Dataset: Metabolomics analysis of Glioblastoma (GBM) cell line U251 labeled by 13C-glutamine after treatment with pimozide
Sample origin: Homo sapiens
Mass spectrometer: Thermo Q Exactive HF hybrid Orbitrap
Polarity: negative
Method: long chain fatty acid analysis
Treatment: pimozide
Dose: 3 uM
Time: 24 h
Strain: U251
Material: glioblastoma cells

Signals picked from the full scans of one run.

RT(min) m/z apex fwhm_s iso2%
11.46 577.190 8.0e4 1 -
11.46 349.012 7.7e4 2 -
11.46 495.272 2.9e5 9 -
11.46 180.420 6.8e4 2 -
11.47 494.290 6.0e4 7 -
11.47 386.177 9.5e4 2 -
11.47 586.306 7.1e4 4 -
11.47 433.205 6.4e4 1 -
11.48 595.291 2.0e5 17 -
11.48 585.303 1.9e5 8 -
11.48 404.150 8.0e4 2 -
11.48 319.228 5.9e4 2 -
11.48 474.264 1.9e5 14 -
11.48 666.300 1.3e5 10 -
11.48 379.147 7.2e4 2 -
11.48 383.293 1.8e5 3 -
11.48 308.130 3.6e5 3 -
11.48 613.300 6.4e4 4 -
11.48 533.289 1.1e5 3 -
11.48 638.226 9.4e4 8 -
11.48 478.265 6.5e4 6 -
11.49 216.854 1.3e5 4 -
11.49 538.278 8.6e4 10 -
11.49 377.292 6.9e4 1 -
11.49 451.328 3.1e5 3 -
11.49 328.232 2.6e5 13 -
11.49 728.438 8.2e4 2 -
11.49 465.345 2.9e5 3 -
11.49 355.196 1.4e5 3 -
11.49 601.314 9.4e4 1 -
11.49 309.133 9.0e4 2 -
11.49 493.257 7.6e4 9 -
11.49 391.306 7.2e4 2 -
11.50 255.197 1.7e5 4 -
11.50 193.010 5.8e4 1 -
11.50 329.235 7.0e4 4 -
11.50 423.009 7.4e4 1 -
11.50 663.030 6.4e4 3 -
11.50 742.449 6.1e4 2 -
11.51 604.361 6.4e4 3 -
11.51 677.037 6.1e4 1 -
11.51 381.019 5.6e4 10 -
11.51 501.037 6.4e4 1 -
11.52 760.520 6.1e4 1 -
11.52 620.359 6.5e4 2 -
11.52 202.997 5.8e4 1 -
11.52 504.309 2.2e5 3 -
11.52 487.017 6.2e4 1 -
11.52 634.373 1.3e5 3 -
11.52 492.346 1.0e5 3 -
11.52 264.160 6.6e4 2 -
11.52 356.999 6.0e4 3 -
11.52 587.011 5.6e4 1 -
11.53 554.381 1.4e5 5 -
11.53 549.366 1.2e5 3 -
11.53 631.021 5.9e4 3 -
11.53 624.301 8.0e4 2 -
11.53 241.160 7.5e4 13 -
11.53 681.023 5.6e4 1 -
11.53 596.300 1.9e5 4 -
11.53 492.310 6.1e4 3 -
11.53 473.006 5.7e4 1 -
11.54 283.228 9.2e4 13 -
11.54 628.237 9.1e4 3 -
11.54 569.022 6.0e4 3 -
11.54 650.408 1.3e5 3 -
11.54 610.311 1.3e5 3 -
11.55 191.181 5.7e4 3 -
11.56 636.392 1.3e5 3 -
11.56 272.231 3.4e5 3 -
11.56 399.009 5.8e4 3 -
11.57 386.140 8.7e4 3 -
11.57 342.265 5.8e4 4 -
11.57 592.363 2.9e5 3 -
11.57 540.369 1.3e5 3 -
11.58 606.378 1.9e5 3 -
11.58 371.281 8.3e4 6 -
11.58 519.025 6.3e4 1 -
11.58 557.290 5.8e4 6 -
11.58 609.305 1.0e5 10 -
11.58 593.369 9.0e4 3 -
11.59 571.288 3.6e5 6 -
11.59 664.423 8.7e4 2 -
11.59 698.368 7.2e4 3 -
11.59 772.510 6.3e4 3 -
11.59 581.365 9.0e4 4 -
11.59 505.354 6.4e4 4 -
11.59 537.303 1.3e5 9 -
11.60 594.377 1.7e5 3 -
11.60 257.176 1.0e5 4 -
11.60 613.364 8.0e4 2 -
11.60 237.186 7.0e4 3 -
11.60 355.286 5.7e4 4 -
11.60 389.178 1.1e5 3 -
11.61 712.423 7.0e4 2 -
11.61 530.285 1.5e5 3 -
11.61 349.124 1.4e5 3 -
11.61 562.224 1.1e5 3 -
11.61 528.272 9.1e4 5 -
11.61 544.304 7.6e4 4 -
11.62 371.245 5.5e4 3 -
11.62 385.260 6.8e4 3 -
11.62 505.111 8.8e4 3 -
11.63 505.312 7.0e4 4 -
11.64 410.237 8.6e4 4 -
11.64 293.211 7.4e4 4 -
11.64 566.339 9.7e4 1 -
11.64 220.961 6.6e4 34 -
11.65 213.186 3.2e5 9 -
11.65 594.283 1.9e5 4 -
11.65 274.145 1.9e5 3 -
11.65 411.360 2.4e5 3 -
11.65 227.144 1.4e5 3 -
11.66 308.130 1.5e5 3 -
11.66 366.265 7.6e4 3 -
11.67 662.408 7.2e4 3 -
11.67 311.223 6.6e4 4 -
11.67 638.370 5.6e4 9 -
11.67 552.274 6.5e4 5 -
11.67 434.237 1.4e5 4 -
11.68 312.172 6.7e4 8 -
11.68 569.172 5.7e4 3 -
11.68 337.185 5.7e4 12 -
11.68 531.273 3.0e5 4 -
11.68 326.271 2.2e5 3 -
11.68 554.286 1.5e5 2 -
11.68 389.267 1.4e5 3 -
11.68 362.247 9.8e4 3 -
11.69 666.399 1.1e5 14 -
11.69 652.385 1.1e5 10 -
11.69 620.292 7.1e4 4 -
11.69 305.176 6.9e4 7 -
11.69 369.277 7.6e4 3 -
11.69 516.311 1.8e5 3 -
11.69 491.323 5.6e4 3 -
11.70 534.330 8.4e4 3 -
11.70 608.393 7.8e4 3 -
11.70 527.299 6.2e4 2 -
11.70 255.124 9.2e4 3 -
11.70 609.259 7.6e4 3 -
11.70 227.129 1.1e5 3 -
11.71 313.239 2.3e5 3 -
11.71 300.263 1.5e5 3 -
11.71 506.289 1.5e5 3 -
11.71 310.239 8.3e4 3 -
11.71 496.306 6.0e4 2 -
11.72 637.302 6.0e4 6 -
11.72 552.369 1.9e5 2 -
11.72 601.030 6.8e4 4 -
11.72 690.297 1.5e5 7 -
11.72 708.448 7.8e4 3 -
11.72 688.423 5.8e4 2 -
11.72 418.318 5.6e4 2 -
11.73 389.189 1.1e5 4 -
11.73 297.187 6.6e4 3 -
11.73 728.440 1.3e5 2 -
11.73 283.228 9.4e4 4 -
11.74 533.289 1.6e5 5 -
11.74 626.404 1.5e5 4 -
11.74 227.144 1.2e5 3 -
11.74 742.454 8.6e4 3 -
11.74 297.244 2.2e5 4 -
11.74 640.423 1.1e5 4 -
11.74 295.228 2.7e5 12 -
11.74 618.381 1.2e5 3 -
11.74 274.145 1.3e5 5 -
11.74 604.363 1.8e5 3 -
11.74 619.290 1.4e5 8 -
11.74 747.247 7.5e4 6 -
11.75 451.304 1.8e5 3 -
11.75 771.297 7.3e4 7 -
11.76 594.339 3.0e5 3 -
11.76 339.219 7.6e4 3 -
11.76 403.282 7.3e4 2 -
11.76 187.098 7.1e4 19 -
11.76 620.292 6.3e4 2 -
11.76 296.232 5.9e4 9 -
11.76 400.307 2.4e5 3 -
11.76 608.355 1.9e5 3 -
11.78 554.384 1.4e5 3 -
11.78 540.367 2.4e5 3 -
11.78 530.289 9.2e4 3 -
11.78 715.310 8.5e4 6 -
11.78 277.973 5.6e4 25 -
11.79 650.328 7.1e4 6 -
11.79 729.327 1.0e5 6 -
11.79 234.976 1.3e5 55 -
11.79 385.260 8.3e4 3 -
11.79 235.134 8.3e4 3 -
11.79 476.315 6.0e4 6 -
11.80 386.140 1.3e5 3 -
11.80 399.275 1.5e5 3 -
11.80 532.266 7.1e4 6 -
11.80 371.246 6.9e4 3 -
11.80 537.333 6.5e4 3 -
11.81 493.313 1.1e5 3 -
11.81 726.438 6.3e4 6 -
11.82 725.435 1.6e5 6 -
11.82 711.420 1.6e5 6 -
11.83 361.260 2.9e5 3 -
11.83 313.239 1.4e5 3 -
11.83 580.237 1.2e5 3 -
11.83 674.367 9.7e4 3 -
11.83 589.363 8.1e4 3 -
11.83 660.350 7.0e4 3 -
11.83 512.290 7.0e4 7 -
11.83 664.293 6.8e4 3 -
11.83 650.408 1.0e5 3 -
11.83 347.244 2.4e5 3 21
11.83 363.267 5.8e4 3 -
11.84 562.312 1.7e5 3 -
11.84 341.270 9.8e4 5 -
11.84 489.359 6.3e4 5 -
11.85 478.296 1.1e5 3 -
11.85 560.299 2.3e5 5 -
11.85 477.348 6.0e4 3 -
11.85 321.244 7.0e4 3 -
11.87 557.334 7.5e4 3 -
11.87 633.306 7.4e4 5 -
11.87 577.359 1.5e5 3 -
11.87 283.228 7.7e4 6 -
11.87 662.365 7.1e4 3 -
11.87 227.202 6.2e4 5 -
11.87 437.292 6.0e4 4 -
11.88 508.305 1.1e5 8 -
11.88 563.347 8.5e4 3 -
11.88 213.150 7.4e4 38 -
11.88 390.266 7.0e4 3 -
11.88 263.165 5.6e4 4 -
11.88 534.292 9.1e4 6 -
11.89 508.341 1.1e5 3 -
11.89 612.390 9.2e4 3 -
11.89 650.367 3.4e5 3 -
11.89 640.293 2.5e5 3 14
11.89 636.352 2.1e5 3 -
11.89 664.381 1.4e5 3 -
11.89 558.334 1.4e5 3 -
11.89 535.295 6.3e4 5 -
11.89 251.165 5.8e4 3 -
11.89 565.364 3.2e5 3 -
11.89 534.401 8.2e4 3 -
11.89 533.290 3.0e5 6 -
11.89 571.372 8.8e4 3 -
11.89 221.155 7.7e4 6 -
11.90 302.168 1.8e5 10 -
11.90 411.328 5.7e4 2 -
11.90 530.325 5.7e4 3 -
11.90 651.370 1.2e5 3 -
11.90 305.216 6.5e4 6 -
11.90 520.386 6.6e4 3 -
11.91 391.199 8.3e4 8 -
11.91 437.025 6.0e4 25 -
11.91 552.367 1.1e5 4 -
11.91 570.286 8.0e4 5 -
11.91 311.260 2.3e5 4 -
11.91 754.454 9.3e4 3 -
11.91 303.163 6.1e4 9 -
11.91 538.351 1.9e5 4 -
11.91 202.987 5.9e4 32 -
11.92 353.218 6.0e4 3 -
11.92 485.397 6.7e4 3 -
11.93 471.381 8.5e4 3 -
11.94 536.300 2.9e5 10 -
11.94 337.143 1.1e5 9 -
11.94 596.301 9.4e4 5 -
11.94 609.306 7.8e4 5 -
11.94 666.421 1.0e5 2 -
11.95 340.204 6.6e4 5 -
11.95 577.361 1.7e5 3 -
11.96 563.345 1.8e5 3 -
11.96 344.173 1.3e5 9 -
11.97 584.330 2.1e5 10 -
11.97 349.170 2.1e5 10 -
11.97 676.424 1.3e5 3 -
11.97 652.382 9.8e4 9 -
11.97 587.366 7.1e4 4 -
11.97 554.326 1.9e5 2 -
11.98 393.105 1.1e5 4 -
11.98 361.167 2.0e5 5 -
11.98 375.184 1.4e5 5 -
11.98 378.158 9.3e4 5 -
11.99 371.245 2.7e5 3 -
11.99 662.407 5.6e4 5 -
11.99 442.257 1.9e5 4 -
11.99 637.328 1.7e5 4 -
11.99 622.414 1.1e5 3 -
11.99 385.260 2.4e5 3 -
11.99 301.266 6.4e4 5 -
12.00 229.200 3.2e5 3 -
12.00 231.206 1.2e5 3 -
12.00 690.440 1.2e5 3 -
12.00 241.160 1.2e5 4 -
12.00 557.290 9.3e4 3 -
12.00 323.260 5.9e4 3 -
12.00 368.130 5.8e4 3 -
12.00 481.314 7.7e4 3 -
12.01 480.310 2.6e5 3 -
12.01 669.327 6.5e4 6 -
12.02 408.305 2.2e5 3 -
12.03 659.423 1.8e5 3 -
12.03 642.380 7.2e4 3 -
12.03 404.303 7.1e4 3 -
12.03 594.283 2.9e5 5 -
12.03 257.212 2.5e5 3 -
12.03 528.311 2.0e5 3 -
12.03 480.273 1.3e5 5 -
12.03 671.322 7.2e4 4 -
12.03 591.293 6.0e4 10 -
12.03 345.208 9.3e4 3 -
12.03 672.226 7.2e4 4 -
12.04 626.331 5.7e4 5 -
12.04 295.228 2.0e5 4 -
12.04 367.191 8.2e4 3 -
12.05 363.267 7.5e4 3 -
12.05 361.260 3.5e5 3 -
12.05 723.247 5.9e4 4 -
12.05 611.323 2.1e5 5 -
12.05 347.244 2.0e5 3 21
12.05 691.310 8.7e4 4 -
12.06 705.326 9.9e4 4 -
12.06 321.244 7.0e4 3 -
12.06 342.266 3.1e5 3 -
12.06 430.391 1.1e5 3 -
12.06 416.375 1.0e5 3 -
12.07 568.363 3.2e5 3 7
12.07 583.382 7.1e4 3 -
12.07 367.264 7.1e4 2 -
12.07 664.381 6.0e4 4 -
12.07 374.292 2.2e5 3 -
12.07 283.228 6.5e4 7 -
12.07 388.308 5.6e4 3 -
12.08 354.247 1.0e5 9 -
12.08 586.316 6.8e4 5 -
12.08 616.364 1.7e5 3 -
12.08 630.380 9.6e4 3 -
12.08 644.360 2.6e5 2 -
12.08 409.308 2.1e5 3 -
12.08 658.373 1.5e5 2 -
12.09 666.400 9.8e4 9 -
12.09 577.278 6.0e4 7 -
12.10 706.433 7.8e4 8 -
12.10 301.266 9.6e4 3 -
12.11 630.301 9.1e4 4 -
12.11 620.228 6.4e4 3 -
12.11 565.287 6.1e4 3 -
12.11 582.237 8.7e4 3 -
12.11 550.303 6.8e4 4 -
12.12 384.277 1.1e5 3 -
12.12 754.454 7.8e4 4 -
12.12 729.323 9.8e4 4 -
12.13 513.302 9.2e4 6 -
12.13 578.286 5.8e4 3 -
12.13 243.197 6.0e4 3 -
12.13 645.308 5.8e4 4 -
12.13 512.298 1.1e5 5 -
12.13 609.216 1.0e5 3 -
12.13 543.306 5.6e4 3 -
12.13 747.247 7.4e4 3 -
12.14 715.309 8.5e4 4 -
12.15 402.360 3.5e5 3 -
12.15 416.375 3.7e5 3 -
12.15 485.279 3.4e5 4 -
12.15 414.269 1.3e5 3 -
12.15 229.199 6.8e4 2 -
12.15 678.400 6.8e4 10 -
12.15 276.160 1.3e5 4 -
12.15 599.319 6.0e4 2 -
12.16 430.390 1.3e5 3 -
12.16 683.033 6.1e4 1 -
12.16 540.338 5.8e4 2 -
12.16 323.145 5.7e4 2 -
12.16 560.337 5.9e4 1 -
12.16 579.020 5.7e4 1 -
12.17 273.186 9.8e4 3 -
12.17 377.200 8.5e4 2 -
12.17 559.338 7.4e4 4 -
12.18 323.260 1.1e5 3 -
12.18 520.349 3.2e5 3 -
12.18 428.285 5.6e4 1 -
12.18 477.344 1.9e5 3 -
12.18 596.334 3.2e5 2 -
12.18 585.393 2.4e5 3 -
12.19 211.001 6.9e4 42 -
12.19 435.147 8.3e4 3 -
12.19 572.374 7.0e4 3 -
12.19 612.389 1.9e5 4 -
12.19 478.348 6.3e4 1 -
12.20 554.327 2.0e5 3 -
12.20 445.297 1.2e5 3 -
12.20 473.005 6.7e4 1 -
12.20 664.376 2.6e5 4 -
12.20 558.335 2.0e5 5 -
12.20 327.255 1.0e5 3 -
12.20 554.835 5.9e4 4 -
12.20 196.026 1.2e5 6 -
12.20 455.014 6.9e4 21 -
12.20 561.304 6.7e4 4 -
12.20 637.356 1.2e5 5 -
12.21 665.382 9.1e4 3 -
12.21 772.553 7.2e4 2 -
